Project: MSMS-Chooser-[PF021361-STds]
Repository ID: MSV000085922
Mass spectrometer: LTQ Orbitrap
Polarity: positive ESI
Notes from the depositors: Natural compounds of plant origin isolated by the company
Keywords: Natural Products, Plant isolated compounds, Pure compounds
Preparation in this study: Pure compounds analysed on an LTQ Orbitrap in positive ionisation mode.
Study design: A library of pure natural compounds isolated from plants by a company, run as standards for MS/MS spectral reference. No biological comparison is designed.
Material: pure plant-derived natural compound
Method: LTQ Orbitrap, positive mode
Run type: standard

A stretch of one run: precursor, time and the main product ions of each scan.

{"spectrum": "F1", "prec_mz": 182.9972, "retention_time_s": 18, "mass_to_charge": [62.019, 79.022, 113.988, 115.981, 122.994, 143.990, 144.988, 145.983, 148.956, 166.966], "rel": [38, 100, 26, 58, 84, 92, 18, 48, 26, 54]}

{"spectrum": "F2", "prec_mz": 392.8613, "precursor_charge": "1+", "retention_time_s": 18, "mass_to_charge": [134.956, 150.951, 152.967, 168.962, 178.946, 186.927, 196.956, 256.959, 314.847, 332.857], "rel": [35, 42, 33, 21, 56, 22, 100, 17, 14, 49]}

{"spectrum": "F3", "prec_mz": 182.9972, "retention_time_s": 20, "mass_to_charge": [62.019, 79.022, 113.988, 115.981, 122.994, 123.991, 143.990, 145.983, 148.956, 166.966], "rel": [39, 100, 26, 50, 86, 15, 95, 44, 28, 54]}

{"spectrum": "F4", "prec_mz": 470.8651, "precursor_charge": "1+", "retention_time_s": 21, "mass_to_charge": [226.893, 235.852, 253.863, 270.865, 287.868, 288.876, 314.837, 332.848, 350.857, 392.852], "rel": [8, 23, 20, 29, 12, 33, 16, 100, 23, 37]}

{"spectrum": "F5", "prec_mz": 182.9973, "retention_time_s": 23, "mass_to_charge": [62.019, 79.022, 98.984, 113.988, 115.981, 122.994, 143.990, 145.983, 148.956, 166.966], "rel": [39, 100, 20, 30, 49, 86, 100, 43, 31, 57]}

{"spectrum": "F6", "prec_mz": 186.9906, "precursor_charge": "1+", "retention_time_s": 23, "mass_to_charge": [62.991, 78.014, 79.022, 125.989, 126.988, 147.984, 155.955, 155.991, 156.989, 157.952], "rel": [32, 100, 54, 31, 37, 16, 24, 17, 46, 19]}

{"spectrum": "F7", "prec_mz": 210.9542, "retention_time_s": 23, "mass_to_charge": [61.011, 62.019, 79.022, 115.929, 146.976, 150.951, 179.954, 180.943, 186.017, 198.954], "rel": [24, 18, 100, 6, 16, 15, 37, 10, 6, 17]}

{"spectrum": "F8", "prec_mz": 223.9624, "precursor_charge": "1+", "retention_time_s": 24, "mass_to_charge": [61.011, 62.019, 78.014, 79.022, 124.991, 144.988, 145.986, 150.951, 154.993, 179.954], "rel": [55, 100, 14, 18, 17, 36, 40, 12, 46, 55]}

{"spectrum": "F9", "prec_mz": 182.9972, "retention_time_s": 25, "mass_to_charge": [62.019, 79.022, 98.984, 113.988, 115.981, 122.994, 143.990, 145.983, 148.956, 166.966], "rel": [39, 100, 25, 33, 49, 75, 99, 40, 28, 53]}

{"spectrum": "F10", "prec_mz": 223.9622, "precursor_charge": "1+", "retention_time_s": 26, "mass_to_charge": [61.011, 62.019, 67.935, 79.022, 144.988, 145.987, 153.959, 154.993, 168.962, 179.954], "rel": [56, 100, 5, 17, 15, 15, 7, 37, 11, 69]}

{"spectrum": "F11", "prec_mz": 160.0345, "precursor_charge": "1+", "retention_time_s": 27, "mass_to_charge": [63.998, 65.994, 79.022, 80.021, 80.025, 81.017, 82.021], "rel": [4, 4, 76, 22, 67, 100, 67]}

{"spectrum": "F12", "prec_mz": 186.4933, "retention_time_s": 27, "mass_to_charge": [62.019, 62.991, 78.014, 79.022, 124.990, 125.989, 146.985, 155.955, 155.991, 156.989], "rel": [18, 29, 100, 58, 15, 47, 25, 35, 47, 22]}
